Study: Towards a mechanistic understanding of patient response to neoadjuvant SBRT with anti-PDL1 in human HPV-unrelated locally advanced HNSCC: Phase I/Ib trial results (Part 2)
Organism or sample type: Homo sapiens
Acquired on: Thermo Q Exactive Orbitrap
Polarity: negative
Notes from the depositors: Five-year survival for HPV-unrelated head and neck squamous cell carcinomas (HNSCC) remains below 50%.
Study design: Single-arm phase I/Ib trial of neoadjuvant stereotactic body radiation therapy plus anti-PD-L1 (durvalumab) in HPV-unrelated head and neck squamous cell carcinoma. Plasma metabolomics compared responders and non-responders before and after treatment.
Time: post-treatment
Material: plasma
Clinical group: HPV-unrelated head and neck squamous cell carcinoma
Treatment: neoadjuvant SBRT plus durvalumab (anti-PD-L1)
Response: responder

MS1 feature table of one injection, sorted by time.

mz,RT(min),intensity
170.943,0.75,4.2e4
366.993,0.75,4.2e4
548.979,0.75,4.1e4
750.924,0.75,4.1e4
346.937,0.75,4.1e4
578.931,0.75,3.8e4
150.066,0.75,3.8e4
778.956,0.75,3.7e4
148.050,0.75,3.7e4
492.990,0.75,3.6e4
832.928,0.75,3.6e4
792.972,0.75,3.6e4
660.933,0.75,3.4e4
434.981,0.75,3.4e4
308.956,0.75,3.4e4
616.928,0.75,3.3e4
306.919,0.75,3.2e4
534.925,0.75,3.2e4
448.996,0.75,3.1e4
352.978,0.75,3.0e4
270.975,0.75,3.0e4
322.931,0.75,3.0e4
716.933,0.75,2.9e4
278.950,0.75,2.8e4
724.984,0.75,2.8e4
336.930,0.75,2.7e4
381.009,0.75,2.7e4
254.944,0.75,2.7e4
154.995,0.75,2.2e4
696.953,0.76,5.4e4
284.990,0.76,5.0e4
128.958,0.76,3.0e4
860.957,0.76,2.8e4
546.962,0.77,8.0e4
614.949,0.77,6.8e4
384.935,0.77,4.0e4
668.921,0.77,3.4e4
764.941,0.77,3.3e4
248.997,0.77,1.5e5
413.003,0.77,1.1e5
396.971,0.77,9.3e4
464.959,0.77,8.0e4
532.946,0.77,7.4e4
478.974,0.77,6.5e4
600.934,0.77,6.2e4
586.918,0.77,4.3e4
410.987,0.77,4.0e4
348.976,0.77,3.9e4
736.907,0.77,2.3e4
722.893,0.77,1.7e4
374.943,0.77,1.7e4
249.964,0.77,1.5e4
384.973,0.78,1.5e5
382.956,0.78,1.2e5
450.943,0.78,8.4e4
518.931,0.78,6.3e4
452.960,0.78,5.8e4
438.944,0.78,4.1e4
173.081,0.78,3.6e4
572.903,0.78,3.0e4
185.081,0.78,2.4e4
558.924,0.78,2.3e4
572.938,0.78,1.9e4
181.009,0.79,2.4e5
285.096,0.79,1.8e5
113.021,0.79,1.8e5
370.957,0.79,1.2e5
353.083,0.79,4.0e4
81.033,0.79,2.6e4
332.960,0.79,2.1e4
504.952,0.79,2.1e4
436.964,0.79,1.7e4
624.895,0.79,1.4e4
302.969,0.79,2.3e5
368.940,0.79,1.5e5
314.969,0.79,1.3e5
246.981,0.79,1.3e5
288.953,0.79,1.2e5
220.965,0.79,1.2e5
436.928,0.79,9.4e4
476.921,0.79,6.2e4
276.908,0.79,6.2e4
422.912,0.79,5.8e4
328.984,0.79,5.8e4
254.926,0.79,5.5e4
354.961,0.79,5.1e4
235.020,0.79,4.8e4
339.067,0.79,4.5e4
142.995,0.79,4.4e4
504.915,0.79,4.3e4
344.896,0.79,4.3e4
356.940,0.79,4.1e4
127.039,0.79,4.0e4
292.943,0.79,4.0e4
490.936,0.79,4.0e4
462.905,0.79,3.6e4
197.081,0.79,3.6e4
358.912,0.79,3.2e4
544.908,0.79,3.1e4
278.924,0.79,2.7e4
490.899,0.79,2.5e4
129.018,0.79,2.4e4
261.051,0.79,2.2e4
360.928,0.79,2.2e4
322.914,0.79,2.1e4
412.884,0.79,2.1e4
361.049,0.79,2.1e4
272.997,0.79,1.9e4
294.938,0.79,1.8e4
260.997,0.79,1.4e4
280.920,0.79,1.2e4
300.953,0.80,2.3e5
272.958,0.80,1.5e5
326.930,0.80,1.4e5
354.925,0.80,1.4e5
340.946,0.80,1.3e5
324.914,0.80,1.3e5
167.031,0.80,1.0e5
208.920,0.80,1.0e5
392.902,0.80,8.2e4
408.934,0.80,8.2e4
394.917,0.80,6.9e4
128.979,0.80,6.0e4
338.930,0.80,5.6e4
406.917,0.80,5.2e4
460.889,0.80,5.2e4
234.923,0.80,5.1e4
422.949,0.80,4.7e4
474.905,0.80,4.4e4
432.894,0.80,4.3e4
290.924,0.80,4.2e4
293.062,0.80,3.8e4
342.963,0.80,3.5e4
286.974,0.80,3.4e4
446.911,0.80,3.3e4
316.901,0.80,3.2e4
528.876,0.80,3.1e4
197.003,0.80,2.9e4
210.917,0.80,2.8e4
274.916,0.80,2.7e4
176.983,0.80,2.6e4
542.892,0.80,2.6e4
142.948,0.80,2.6e4
248.940,0.80,2.5e4
420.933,0.80,2.3e4
514.897,0.80,2.2e4
382.873,0.80,2.1e4
330.916,0.80,2.1e4
398.905,0.80,2.1e4
278.906,0.80,2.1e4
488.920,0.80,2.1e4
352.945,0.80,2.0e4
310.968,0.80,1.7e4
356.979,0.80,1.4e4
148.980,0.80,1.2e4
356.921,0.80,1.2e4
164.956,0.81,7.9e4
248.913,0.81,5.3e4
364.906,0.81,5.0e4
226.931,0.81,2.3e4
250.910,0.81,2.0e4
340.888,0.81,1.8e4
242.979,0.81,1.5e4
470.871,0.81,1.3e4
296.919,0.81,1.0e5
362.891,0.81,5.1e4
314.885,0.81,2.7e4
430.878,0.81,2.3e4
312.893,0.81,1.6e4
331.039,0.81,1.5e4
468.855,0.81,1.5e4
185.090,0.81,1.4e4
304.940,0.81,1.2e4
178.993,0.81,1.2e4
284.958,0.81,1.1e4
256.927,0.82,1.6e5
230.947,0.82,7.7e4
230.986,0.82,2.8e4
176.975,0.82,2.5e4
378.922,0.82,2.3e4
402.883,0.82,2.3e4
248.895,0.82,1.7e4
184.949,0.82,1.7e4
216.970,0.82,1.5e4
204.970,0.83,1.9e5
294.903,0.83,1.1e5
334.896,0.83,9.0e4
268.924,0.83,8.7e4
274.976,0.83,8.5e4
270.942,0.83,7.9e4
150.961,0.83,6.7e4
400.868,0.83,6.0e4
286.890,0.83,5.8e4
118.950,0.83,5.0e4
310.935,0.83,5.0e4
270.960,0.83,4.5e4
222.936,0.83,4.1e4
244.905,0.83,4.0e4
144.974,0.83,3.8e4
352.862,0.83,3.4e4
